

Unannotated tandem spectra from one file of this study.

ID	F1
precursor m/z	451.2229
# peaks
399.2168 [1000]
400.2224 [273]
401.2229 [49]
